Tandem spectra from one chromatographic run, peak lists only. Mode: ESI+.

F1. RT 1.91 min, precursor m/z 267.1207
85.0629 = 905 | 95.0468 = 552 | 99.0443 = 787 | 130.1683 = 212 | 143.0860 = 658 | 178.0911 = 905 | 185.1186 = 999 | 191.1040 = 658 | 239.1465 = 435 | 243.0265 = 423 | 265.1125 = 552

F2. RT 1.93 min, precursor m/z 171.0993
95.0463 = 85 | 141.0531 = 148 | 171.0970 = 999

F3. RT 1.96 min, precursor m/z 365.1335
186.0757 = 183 | 207.1692 = 183 | 232.0505 = 126 | 281.2345 = 98 | 298.1636 = 139 | 300.0290 = 120 | 303.0406 = 227 | 317.1982 = 44 | 319.1508 = 132 | 319.3782 = 44 | 344.1342 = 230 | 363.1668 = 158 | 363.2675 = 208 | 365.1302 = 999

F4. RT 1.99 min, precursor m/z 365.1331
168.0693 = 182 | 185.1024 = 48 | 195.1241 = 211 | 223.0960 = 160 | 226.0447 = 35 | 251.1334 = 204 | 324.1643 = 150 | 326.0194 = 96 | 329.1526 = 150 | 332.2289 = 153 | 337.1709 = 191 | 347.1684 = 259 | 363.2265 = 211 | 365.1349 = 999

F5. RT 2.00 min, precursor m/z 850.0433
258.9564 = 65 | 299.9309 = 98 | 359.9446 = 41 | 411.9425 = 102 | 543.9849 = 49 | 583.9658 = 58 | 605.2241 = 42 | 635.9651 = 40 | 675.9828 = 141 | 808.0057 = 999 | 809.0079 = 244 | 810.0164 = 56 | 811.0150 = 39 | 850.0384 = 404

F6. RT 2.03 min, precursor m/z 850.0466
245.9384 = 43 | 299.9173 = 42 | 317.9498 = 47 | 319.9331 = 49 | 339.9318 = 37 | 454.9506 = 40 | 563.9861 = 38 | 583.9714 = 38 | 655.9763 = 77 | 675.9829 = 175 | 808.0015 = 999 | 809.0093 = 221 | 809.9972 = 54 | 850.0520 = 394

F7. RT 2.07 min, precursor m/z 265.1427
135.0795 = 548 | 137.0953 = 533 | 174.0953 = 274 | 175.0761 = 392 | 177.0910 = 326 | 181.0641 = 452 | 187.1147 = 718 | 189.1418 = 348 | 193.0814 = 481 | 205.1986 = 437 | 220.0063 = 444 | 247.1403 = 999 | 248.1422 = 422 | 263.1221 = 503

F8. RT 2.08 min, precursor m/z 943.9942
259.9427 = 77 | 261.0853 = 61 | 291.0872 = 59 | 299.1548 = 129 | 315.1891 = 68 | 325.0417 = 70 | 501.1545 = 285 | 522.0203 = 104 | 652.0724 = 77 | 653.1901 = 112 | 658.9529 = 73 | 689.0434 = 70 | 734.1996 = 64 | 943.9877 = 999

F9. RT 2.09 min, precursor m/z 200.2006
88.0781 = 99 | 91.0546 = 33 | 123.0418 = 80 | 125.0989 = 108 | 141.0508 = 143 | 153.0911 = 68 | 161.0223 = 73 | 165.2118 = 31 | 169.0552 = 157 | 176.0121 = 19 | 181.0928 = 127 | 181.1154 = 84 | 182.1915 = 61 | 200.2035 = 999

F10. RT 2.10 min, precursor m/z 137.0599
94.0409 = 207 | 137.0594 = 999

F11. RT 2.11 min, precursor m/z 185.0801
97.9722 = 150 | 101.0616 = 141 | 123.0404 = 101 | 125.0585 = 110 | 126.0634 = 127 | 153.0573 = 324 | 160.9737 = 110 | 164.0073 = 80 | 167.0681 = 91 | 170.0594 = 235 | 185.0786 = 999

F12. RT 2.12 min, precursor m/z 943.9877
138.0568 = 815 | 275.8615 = 592 | 297.0730 = 644 | 309.1849 = 631 | 334.9856 = 999 | 444.0610 = 855 | 485.0983 = 671 | 531.1951 = 671 | 560.1622 = 933 | 595.1576 = 947 | 678.0228 = 841 | 779.1592 = 657 | 825.9059 = 657 | 838.2326 = 552

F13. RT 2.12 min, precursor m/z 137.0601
92.0593 = 180 | 137.0601 = 999

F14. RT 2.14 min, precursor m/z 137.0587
137.0585 = 999 | 137.0996 = 100

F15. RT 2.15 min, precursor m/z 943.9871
223.0987 = 74 | 374.1819 = 101 | 377.0787 = 95 | 433.0850 = 95 | 480.4874 = 93 | 502.1648 = 91 | 535.1768 = 135 | 577.5611 = 114 | 680.1272 = 78 | 690.3279 = 87 | 763.9199 = 97 | 902.0308 = 91 | 941.0159 = 135 | 943.9930 = 999

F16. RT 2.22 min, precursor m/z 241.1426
101.0575 = 255 | 141.1296 = 140 | 149.1282 = 220 | 181.0815 = 165 | 181.1191 = 41 | 183.0968 = 181 | 200.2010 = 197 | 205.1885 = 60 | 207.1305 = 169 | 225.1508 = 127 | 241.1420 = 999

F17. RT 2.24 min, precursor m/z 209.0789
124.1209 = 117 | 133.0978 = 142 | 163.1084 = 117 | 165.1295 = 150 | 178.0580 = 94 | 179.0323 = 94 | 194.0548 = 185 | 209.0767 = 999

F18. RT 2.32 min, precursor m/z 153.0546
93.0342 = 224 | 124.0876 = 202 | 125.0605 = 285 | 136.0736 = 178 | 153.0527 = 999

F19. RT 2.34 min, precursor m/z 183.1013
81.9111 = 35 | 113.9654 = 50 | 131.9691 = 30 | 155.1099 = 92 | 159.9647 = 61 | 160.9666 = 85 | 165.0614 = 111 | 165.0888 = 187 | 183.0976 = 999

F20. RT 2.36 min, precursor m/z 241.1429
81.0736 = 99 | 99.0414 = 60 | 109.0625 = 84 | 149.0974 = 65 | 176.9890 = 22 | 179.0769 = 72 | 181.0135 = 87 | 201.1848 = 89 | 223.1309 = 60 | 223.1713 = 35 | 223.2143 = 69 | 225.1101 = 63 | 236.1302 = 22 | 241.1407 = 999

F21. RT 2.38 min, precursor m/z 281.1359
97.1000 = 76 | 99.0449 = 73 | 110.1023 = 61 | 191.0702 = 97 | 203.0804 = 79 | 205.1970 = 83 | 214.0286 = 96 | 217.0723 = 59 | 223.0903 = 66 | 245.1664 = 61 | 258.0256 = 67 | 264.0961 = 87 | 265.2544 = 59 | 281.1346 = 999

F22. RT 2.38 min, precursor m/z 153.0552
93.0328 = 99 | 153.0549 = 999

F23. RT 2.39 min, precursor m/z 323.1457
97.0599 = 146 | 127.0389 = 154 | 130.1169 = 133 | 137.1318 = 181 | 202.0638 = 135 | 249.1200 = 149 | 250.0776 = 192 | 265.1427 = 154 | 273.0370 = 125 | 283.2581 = 162 | 299.1375 = 162 | 305.1165 = 187 | 321.1332 = 127 | 323.1419 = 999

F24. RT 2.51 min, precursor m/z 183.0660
95.0487 = 257 | 95.0843 = 164 | 96.0507 = 147 | 97.9639 = 190 | 123.0466 = 138 | 125.0581 = 151 | 141.9571 = 192 | 155.0662 = 155 | 159.9731 = 162 | 165.0921 = 190 | 177.9756 = 158 | 181.0478 = 110 | 183.0681 = 999

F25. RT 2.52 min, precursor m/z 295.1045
98.9726 = 394 | 111.0789 = 489 | 123.1155 = 532 | 125.0635 = 496 | 125.1378 = 612 | 133.0463 = 693 | 206.0723 = 583 | 237.2186 = 386 | 241.0746 = 860 | 248.1679 = 547 | 277.0789 = 481 | 277.1051 = 999 | 286.0614 = 598 | 293.1092 = 489

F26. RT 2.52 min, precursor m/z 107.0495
107.0478 = 999 | 107.0848 = 272

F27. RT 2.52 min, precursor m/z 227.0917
96.0463 = 350 | 99.0456 = 288 | 128.0756 = 214 | 133.1006 = 243 | 149.1307 = 247 | 150.1303 = 317 | 167.0325 = 226 | 167.0740 = 760 | 177.0612 = 238 | 179.0668 = 259 | 205.0853 = 206 | 209.0830 = 999 | 209.1864 = 218 | 227.0909 = 399

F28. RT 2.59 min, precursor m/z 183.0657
119.0885 = 131 | 123.0435 = 216 | 123.0809 = 81 | 125.0569 = 90 | 141.9653 = 109 | 155.0690 = 475 | 156.0729 = 86 | 159.9696 = 431 | 165.0972 = 168 | 166.0938 = 62 | 170.0658 = 92 | 177.9807 = 79 | 181.0683 = 96 | 183.0695 = 999

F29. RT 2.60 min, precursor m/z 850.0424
155.0412 = 41 | 227.9226 = 96 | 242.0035 = 46 | 431.9571 = 56 | 432.9594 = 42 | 543.9644 = 47 | 563.9503 = 51 | 655.9731 = 45 | 675.9904 = 183 | 695.9960 = 51 | 808.0045 = 999 | 809.0040 = 163 | 810.0078 = 51 | 850.0510 = 487

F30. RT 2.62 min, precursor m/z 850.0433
299.9292 = 73 | 319.9356 = 51 | 327.0848 = 65 | 431.9406 = 75 | 451.9594 = 46 | 543.9642 = 72 | 563.9758 = 48 | 583.9748 = 54 | 603.1973 = 47 | 655.9930 = 64 | 675.9961 = 139 | 693.9948 = 48 | 808.0095 = 999 | 809.0156 = 111

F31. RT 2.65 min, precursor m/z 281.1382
111.0460 = 111 | 125.0481 = 130 | 139.0311 = 134 | 147.1164 = 103 | 161.0600 = 127 | 167.0313 = 123 | 171.1322 = 109 | 185.1545 = 175 | 193.1161 = 107 | 195.0971 = 185 | 233.0940 = 193 | 247.2351 = 107 | 279.1220 = 201 | 281.1346 = 999

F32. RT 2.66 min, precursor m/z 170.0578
91.0527 = 191 | 130.0056 = 135 | 148.0204 = 101 | 157.0244 = 186 | 170.0590 = 999

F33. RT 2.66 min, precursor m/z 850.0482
212.9198 = 48 | 297.9322 = 51 | 303.1285 = 51 | 319.9342 = 93 | 348.9781 = 60 | 372.1400 = 47 | 516.9433 = 42 | 563.2203 = 49 | 635.9584 = 52 | 675.9794 = 181 | 807.9976 = 999 | 809.0224 = 110 | 809.9986 = 45 | 850.0452 = 478

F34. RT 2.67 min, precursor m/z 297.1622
155.0738 = 264 | 165.1269 = 214 | 177.1267 = 170 | 201.0597 = 196 | 207.0893 = 173 | 211.0820 = 170 | 219.2154 = 173 | 238.1132 = 178 | 241.0833 = 211 | 257.2518 = 186 | 263.1613 = 180 | 279.1333 = 501 | 295.1216 = 160 | 297.1634 = 999

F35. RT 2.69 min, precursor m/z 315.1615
145.0665 = 107 | 149.0565 = 149 | 167.1158 = 115 | 181.0879 = 107 | 183.0775 = 112 | 208.9763 = 107 | 211.0781 = 400 | 212.0742 = 118 | 213.0890 = 110 | 225.0913 = 213 | 237.0937 = 136 | 279.1364 = 999 | 297.1579 = 208 | 313.1535 = 137

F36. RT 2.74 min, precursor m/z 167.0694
81.0696 = 192 | 162.0087 = 159 | 167.0680 = 999

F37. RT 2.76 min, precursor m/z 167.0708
120.9845 = 135 | 124.0868 = 148 | 125.9882 = 310 | 138.0495 = 145 | 167.0745 = 999

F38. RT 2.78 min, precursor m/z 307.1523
93.0671 = 736 | 135.0832 = 525 | 163.0979 = 444 | 166.0878 = 767 | 210.1274 = 999 | 233.0502 = 182 | 251.1321 = 232 | 255.1721 = 363 | 271.1114 = 333 | 289.1393 = 424 | 291.0791 = 565 | 305.1307 = 908

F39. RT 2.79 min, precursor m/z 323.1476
151.0294 = 159 | 156.0791 = 193 | 179.0760 = 190 | 181.0476 = 308 | 199.0648 = 352 | 251.1221 = 166 | 261.1833 = 166 | 265.1496 = 190 | 270.2010 = 146 | 305.1507 = 332 | 307.1847 = 457 | 321.1218 = 169 | 321.1685 = 383 | 323.1445 = 999

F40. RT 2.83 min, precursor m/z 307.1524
141.0916 = 44 | 146.9947 = 79 | 177.1227 = 50 | 185.1258 = 43 | 190.1320 = 40 | 204.0725 = 45 | 207.0979 = 43 | 225.0019 = 41 | 225.1091 = 50 | 251.1326 = 69 | 289.1478 = 60 | 300.1095 = 44 | 305.0961 = 44 | 307.1498 = 999

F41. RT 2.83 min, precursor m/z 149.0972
107.0487 = 756 | 107.0858 = 246 | 149.0960 = 999

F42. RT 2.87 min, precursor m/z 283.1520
99.0418 = 130 | 123.0397 = 320 | 155.1087 = 143 | 159.0776 = 136 | 171.1182 = 117 | 181.0478 = 234 | 207.0872 = 166 | 213.1087 = 160 | 247.2524 = 143 | 251.1284 = 184 | 265.1089 = 169 | 265.1429 = 500 | 266.1396 = 112 | 283.1487 = 999

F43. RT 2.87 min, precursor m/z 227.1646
120.0873 = 142 | 123.0798 = 250 | 127.0771 = 125 | 128.0798 = 123 | 151.1077 = 127 | 162.0935 = 125 | 167.0641 = 125 | 169.1177 = 164 | 173.1405 = 131 | 191.1395 = 394 | 209.1531 = 628 | 210.1526 = 150 | 211.1206 = 127 | 227.1663 = 999

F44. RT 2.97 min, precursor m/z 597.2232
161.0596 = 439 | 167.0715 = 703 | 180.0869 = 498 | 181.0531 = 614 | 205.0846 = 614 | 217.0859 = 563 | 235.0946 = 529 | 265.1068 = 501 | 266.1117 = 836 | 267.1578 = 999 | 268.1646 = 397 | 351.1772 = 630 | 417.1487 = 746 | 419.1783 = 634

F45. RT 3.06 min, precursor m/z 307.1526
103.0387 = 29 | 123.1188 = 29 | 127.0418 = 32 | 168.0532 = 27 | 182.0725 = 26 | 231.1108 = 35 | 231.1519 = 33 | 253.1385 = 33 | 259.0701 = 30 | 273.1898 = 32 | 291.0983 = 32 | 291.1995 = 25 | 305.1423 = 56 | 307.1545 = 999

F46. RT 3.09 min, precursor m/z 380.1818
125.1010 = 235 | 163.0685 = 159 | 172.1058 = 127 | 181.0897 = 171 | 190.1267 = 134 | 211.1001 = 318 | 223.1266 = 155 | 235.0894 = 157 | 248.1413 = 999 | 249.1451 = 233 | 291.1294 = 171 | 313.1926 = 138 | 321.1468 = 191 | 380.1801 = 344

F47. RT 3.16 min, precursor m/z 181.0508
153.0891 = 138 | 154.9957 = 213 | 157.9670 = 168 | 159.9624 = 165 | 181.0547 = 999

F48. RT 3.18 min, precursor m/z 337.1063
127.1086 = 138 | 161.0590 = 87 | 190.1294 = 117 | 191.0796 = 131 | 191.0980 = 126 | 215.1352 = 93 | 222.0882 = 98 | 223.1319 = 213 | 230.0062 = 91 | 313.2089 = 138 | 317.1745 = 91 | 317.2295 = 129 | 335.1815 = 845 | 337.1083 = 999

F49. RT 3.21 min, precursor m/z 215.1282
95.0596 = 49 | 99.0415 = 34 | 155.0705 = 77 | 167.0409 = 76 | 197.0453 = 70 | 197.1220 = 122 | 215.1312 = 999

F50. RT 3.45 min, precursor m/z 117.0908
75.0492 = 56 | 87.0452 = 73 | 89.0584 = 107 | 93.0291 = 47 | 100.0772 = 86 | 117.0891 = 999

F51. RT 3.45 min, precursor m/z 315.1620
105.0386 = 222 | 107.0495 = 653 | 111.0806 = 228 | 131.1279 = 228 | 133.0698 = 254 | 149.0583 = 879 | 151.1053 = 219 | 167.1164 = 289 | 170.1055 = 311 | 199.0870 = 270 | 211.0780 = 323 | 239.0625 = 308 | 279.1360 = 999 | 280.1325 = 504

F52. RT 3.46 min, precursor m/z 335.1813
109.0956 = 137 | 121.1035 = 155 | 167.1027 = 115 | 177.1188 = 128 | 183.1097 = 192 | 192.1007 = 141 | 207.1465 = 186 | 260.1863 = 126 | 271.2017 = 157 | 315.1661 = 133 | 317.1971 = 108 | 319.1529 = 113 | 333.1702 = 113 | 335.1799 = 999

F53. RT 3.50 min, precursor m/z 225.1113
95.0818 = 240 | 107.0841 = 352 | 127.0730 = 270 | 133.0979 = 406 | 158.0117 = 290 | 165.1276 = 270 | 179.1063 = 216 | 179.1226 = 361 | 183.1437 = 191 | 189.1234 = 340 | 191.1033 = 278 | 207.1446 = 614 | 209.1560 = 506 | 225.1119 = 999

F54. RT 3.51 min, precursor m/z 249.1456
147.0787 = 999 | 173.1154 = 899 | 175.1081 = 624 | 198.1053 = 674 | 215.1448 = 724 | 228.0547 = 912

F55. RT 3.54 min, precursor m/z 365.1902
152.0829 = 438 | 167.0687 = 334 | 168.0679 = 245 | 218.1515 = 240 | 223.1022 = 415 | 257.1013 = 273 | 307.1622 = 401 | 327.1551 = 377 | 331.1870 = 999 | 336.9359 = 368 | 347.1836 = 368 | 349.2120 = 537 | 363.1664 = 697 | 363.2083 = 269

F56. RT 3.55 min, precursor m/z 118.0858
94.0403 = 142 | 118.0853 = 999

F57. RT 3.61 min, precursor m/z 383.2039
123.0427 = 107 | 167.0654 = 95 | 173.1240 = 113 | 183.1121 = 104 | 250.0460 = 113 | 251.1282 = 104 | 252.1196 = 101 | 265.1436 = 99 | 328.1942 = 94 | 353.1466 = 97 | 353.2319 = 94 | 381.1819 = 191 | 381.2253 = 155 | 383.2032 = 999

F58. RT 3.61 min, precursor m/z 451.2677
99.0425 = 77 | 177.0454 = 74 | 177.0906 = 130 | 243.1241 = 98 | 251.1286 = 115 | 252.1338 = 79 | 335.1786 = 78 | 375.1796 = 96 | 393.2237 = 67 | 433.2504 = 92 | 435.2762 = 89 | 449.2057 = 140 | 449.2578 = 424 | 451.2648 = 999

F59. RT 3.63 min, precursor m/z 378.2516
97.0647 = 314 | 160.1228 = 174 | 180.0722 = 184 | 203.0692 = 177 | 203.1253 = 222 | 217.0915 = 249 | 221.1640 = 184 | 235.0978 = 201 | 278.0703 = 252 | 282.0182 = 188 | 304.1397 = 184 | 332.3955 = 259 | 335.1492 = 222 | 343.2096 = 999

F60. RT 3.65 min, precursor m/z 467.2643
123.0452 = 99 | 221.1560 = 99 | 224.1003 = 138 | 255.1199 = 102 | 266.1498 = 105 | 272.0552 = 97 | 317.1061 = 117 | 351.1718 = 182 | 367.1762 = 104 | 407.2005 = 131 | 409.2269 = 109 | 464.2455 = 133 | 465.2377 = 640 | 467.2631 = 999

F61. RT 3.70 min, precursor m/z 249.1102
173.9798 = 339 | 233.1444 = 999

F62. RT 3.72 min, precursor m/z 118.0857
85.9530 = 30 | 91.0526 = 110 | 118.0870 = 999

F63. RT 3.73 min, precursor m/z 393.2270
91.0566 = 111 | 109.0300 = 154 | 162.0661 = 162 | 165.1317 = 101 | 207.1336 = 129 | 217.1589 = 98 | 227.1212 = 106 | 257.1479 = 113 | 279.1339 = 136 | 375.2132 = 106 | 391.1635 = 255 | 391.2020 = 154 | 391.2625 = 147 | 393.2238 = 999

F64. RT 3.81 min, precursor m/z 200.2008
95.0861 = 118 | 111.0468 = 179 | 113.0995 = 260 | 140.0823 = 193 | 159.1040 = 147 | 200.1984 = 999

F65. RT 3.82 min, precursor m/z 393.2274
99.0794 = 211 | 119.0887 = 220 | 137.0609 = 243 | 149.0258 = 399 | 162.0692 = 300 | 182.0579 = 316 | 184.0656 = 233 | 225.1606 = 227 | 279.1441 = 265 | 283.1367 = 265 | 317.1908 = 236 | 353.2014 = 259 | 391.2165 = 590 | 393.2279 = 999

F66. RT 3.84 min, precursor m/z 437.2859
133.0960 = 76 | 197.0792 = 64 | 201.1257 = 105 | 203.0667 = 61 | 227.1644 = 62 | 235.0914 = 75 | 251.1725 = 62 | 384.2198 = 72 | 419.2322 = 76 | 421.2488 = 64 | 435.1559 = 64 | 435.2316 = 356 | 435.2770 = 148 | 437.2903 = 999

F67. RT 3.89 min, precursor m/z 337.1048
124.0848 = 233 | 167.0675 = 142 | 175.1169 = 207 | 177.1269 = 170 | 233.1455 = 224 | 236.0568 = 219 | 247.0945 = 159 | 251.1634 = 272 | 277.1761 = 150 | 278.1756 = 162 | 301.1681 = 125 | 320.1946 = 148 | 329.2266 = 213 | 335.2165 = 999

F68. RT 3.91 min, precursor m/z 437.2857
94.0701 = 61 | 181.0509 = 110 | 223.1303 = 67 | 227.1772 = 73 | 261.1458 = 61 | 267.1731 = 70 | 294.1946 = 82 | 352.1004 = 71 | 381.2131 = 80 | 419.2747 = 111 | 435.1537 = 81 | 435.2325 = 246 | 435.2714 = 309 | 437.2878 = 999

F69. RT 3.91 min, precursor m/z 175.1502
147.0865 = 999

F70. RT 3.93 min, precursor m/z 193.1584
105.0724 = 263 | 115.1109 = 267 | 133.0651 = 533 | 135.0399 = 76 | 135.1226 = 386 | 161.0547 = 310 | 162.0632 = 183 | 168.9753 = 111 | 175.0265 = 223 | 175.1065 = 231 | 175.1454 = 999 | 193.1606 = 665

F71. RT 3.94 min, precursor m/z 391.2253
107.0832 = 317 | 149.0643 = 151 | 162.0680 = 175 | 203.1334 = 292 | 245.1386 = 401 | 274.1960 = 153 | 331.1877 = 209 | 355.2062 = 268 | 359.1561 = 243 | 373.2210 = 999 | 374.2264 = 247 | 375.2141 = 164 | 389.1916 = 155 | 389.2310 = 153

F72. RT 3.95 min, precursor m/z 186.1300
75.0242 = 169 | 99.0438 = 268 | 100.9300 = 164 | 107.0891 = 220 | 113.0580 = 148 | 121.1028 = 248 | 127.1203 = 148 | 145.1128 = 161 | 163.1119 = 526 | 164.1152 = 153 | 167.1079 = 146 | 167.1383 = 148 | 181.1312 = 148 | 186.1329 = 999

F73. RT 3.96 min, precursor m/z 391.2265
169.1214 = 644 | 187.0977 = 533 | 194.1196 = 547 | 198.9991 = 555 | 209.1186 = 599 | 227.1259 = 748 | 235.1422 = 563 | 246.1405 = 547 | 291.1939 = 777 | 334.1739 = 629 | 373.2193 = 592 | 373.3026 = 533 | 389.1938 = 999 | 389.2547 = 851

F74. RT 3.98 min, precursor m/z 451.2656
126.0612 = 80 | 157.0901 = 90 | 165.1255 = 96 | 191.1087 = 120 | 192.0816 = 80 | 309.1763 = 117 | 333.2493 = 91 | 335.1852 = 301 | 341.0389 = 80 | 393.2305 = 131 | 431.2609 = 115 | 435.2505 = 95 | 449.2549 = 561 | 451.2708 = 999

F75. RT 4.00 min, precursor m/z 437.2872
99.0762 = 58 | 161.0963 = 53 | 205.0839 = 55 | 208.0601 = 53 | 237.1119 = 82 | 243.1716 = 51 | 247.0883 = 60 | 321.1786 = 52 | 419.2492 = 80 | 421.3094 = 51 | 435.2029 = 141 | 435.2338 = 110 | 435.2767 = 439 | 437.2901 = 999

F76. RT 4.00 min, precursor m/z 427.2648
99.0431 = 394 | 125.0945 = 229 | 173.1310 = 150 | 187.1107 = 163 | 211.0648 = 212 | 221.0746 = 180 | 221.1151 = 157 | 230.1348 = 152 | 309.1428 = 205 | 324.1294 = 169 | 389.2018 = 163 | 395.1485 = 146 | 425.2023 = 169 | 427.2636 = 999

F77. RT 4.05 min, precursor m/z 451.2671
163.0737 = 62 | 192.0750 = 62 | 194.1253 = 49 | 291.1602 = 54 | 335.1840 = 260 | 336.1819 = 100 | 349.1895 = 79 | 363.2246 = 58 | 377.1901 = 63 | 393.2243 = 98 | 432.2569 = 75 | 449.2082 = 73 | 449.2465 = 224 | 451.2641 = 999

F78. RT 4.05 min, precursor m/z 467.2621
85.0649 = 125 | 159.0160 = 132 | 187.1186 = 125 | 201.0392 = 146 | 235.1013 = 163 | 251.1254 = 632 | 252.1357 = 330 | 265.1595 = 128 | 266.1458 = 123 | 291.1494 = 125 | 294.1396 = 193 | 314.1113 = 130 | 465.2457 = 298 | 467.2613 = 999

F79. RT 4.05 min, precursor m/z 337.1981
107.0879 = 115 | 111.0795 = 105 | 123.0807 = 81 | 159.1269 = 90 | 165.1316 = 70 | 167.1042 = 82 | 191.0616 = 77 | 194.0907 = 85 | 220.1051 = 75 | 313.1385 = 73 | 319.2231 = 126 | 329.2837 = 74 | 335.2179 = 301 | 337.1981 = 999

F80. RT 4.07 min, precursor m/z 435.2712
107.0828 = 36 | 189.1266 = 31 | 203.0654 = 47 | 211.1360 = 41 | 225.1113 = 44 | 233.1159 = 31 | 337.1875 = 32 | 359.1253 = 40 | 390.2518 = 39 | 401.2221 = 40 | 401.2542 = 31 | 419.2727 = 34 | 433.2592 = 115 | 435.2704 = 999

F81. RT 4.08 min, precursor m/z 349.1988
109.1006 = 88 | 135.1156 = 88 | 152.1027 = 99 | 177.0901 = 105 | 207.1299 = 69 | 211.0948 = 108 | 221.1643 = 96 | 223.1365 = 81 | 251.1195 = 140 | 284.0562 = 73 | 329.2353 = 76 | 333.2170 = 95 | 347.2459 = 93 | 349.1957 = 999

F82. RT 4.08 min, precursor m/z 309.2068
125.0861 = 470 | 157.1234 = 379 | 163.0986 = 379 | 178.1723 = 614 | 206.0875 = 483 | 211.1450 = 627 | 223.1448 = 672 | 224.1307 = 601 | 227.1829 = 385 | 262.1773 = 620 | 263.2159 = 451 | 291.1287 = 418 | 291.1913 = 999 | 307.2259 = 451

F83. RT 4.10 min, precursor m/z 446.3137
127.1138 = 303 | 149.0976 = 485 | 160.1188 = 303 | 197.1169 = 341 | 209.0717 = 303 | 227.1302 = 389 | 245.1305 = 327 | 255.1591 = 307 | 261.1115 = 697 | 266.0533 = 437 | 271.0934 = 456 | 279.1544 = 394 | 411.2712 = 999 | 412.2632 = 331

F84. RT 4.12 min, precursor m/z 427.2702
97.0300 = 633 | 149.1001 = 999 | 153.0883 = 641 | 171.0946 = 599 | 173.1350 = 657 | 180.0856 = 657 | 181.0836 = 558 | 211.0950 = 508 | 218.1462 = 533 | 241.1452 = 549 | 261.1026 = 516 | 270.1922 = 624 | 409.2299 = 574 | 425.2352 = 983

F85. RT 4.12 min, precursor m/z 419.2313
105.0677 = 160 | 109.0671 = 180 | 151.1133 = 150 | 209.0857 = 260 | 213.1147 = 487 | 225.0533 = 162 | 231.1203 = 298 | 245.1373 = 394 | 385.1155 = 148 | 401.2167 = 999 | 402.2193 = 252 | 403.2177 = 214 | 417.2323 = 170 | 417.2748 = 186

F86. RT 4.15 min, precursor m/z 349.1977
163.1078 = 238 | 173.1190 = 524 | 188.0365 = 248 | 189.1168 = 339 | 190.0971 = 328 | 213.1460 = 999 | 225.1185 = 238 | 251.0928 = 265 | 269.1035 = 251 | 277.2105 = 255 | 287.1225 = 262 | 291.1642 = 412 | 295.2220 = 642 | 347.1779 = 290

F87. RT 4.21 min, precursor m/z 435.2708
107.0486 = 50 | 181.0486 = 37 | 261.1879 = 44 | 277.0972 = 48 | 277.1749 = 49 | 296.1397 = 39 | 317.0703 = 39 | 320.1948 = 38 | 336.2188 = 41 | 399.2332 = 41 | 417.2453 = 41 | 433.2242 = 128 | 433.2630 = 139 | 435.2736 = 999

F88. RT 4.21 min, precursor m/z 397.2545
91.0549 = 76 | 125.0923 = 49 | 175.0436 = 87 | 213.1634 = 52 | 225.1933 = 52 | 246.1274 = 60 | 247.0986 = 76 | 247.1186 = 47 | 281.1154 = 51 | 377.2631 = 93 | 379.2228 = 56 | 395.2431 = 70 | 395.2787 = 89 | 397.2590 = 999

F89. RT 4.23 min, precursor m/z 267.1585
123.0910 = 156 | 127.0768 = 103 | 135.1207 = 122 | 169.1197 = 97 | 183.0985 = 101 | 205.1613 = 76 | 208.0745 = 95 | 209.1819 = 112 | 215.1881 = 80 | 249.1467 = 93 | 249.1821 = 122 | 250.1858 = 103 | 251.1766 = 85 | 267.1554 = 999

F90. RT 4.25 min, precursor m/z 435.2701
159.0791 = 73 | 181.0479 = 74 | 191.0704 = 73 | 225.0705 = 112 | 226.0854 = 89 | 295.1917 = 82 | 301.2428 = 75 | 317.1920 = 75 | 319.1925 = 94 | 415.2477 = 64 | 417.2620 = 90 | 433.2208 = 194 | 433.2605 = 191 | 435.2689 = 999

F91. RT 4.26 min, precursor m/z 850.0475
165.0571 = 65 | 207.0702 = 80 | 245.9447 = 105 | 246.9350 = 56 | 335.0807 = 65 | 337.1005 = 65 | 431.9494 = 52 | 583.9786 = 59 | 655.9724 = 61 | 675.9872 = 171 | 808.0050 = 999 | 809.0022 = 171 | 810.0200 = 73 | 850.0541 = 326

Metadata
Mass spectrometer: maXis
Run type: blank
Dataset: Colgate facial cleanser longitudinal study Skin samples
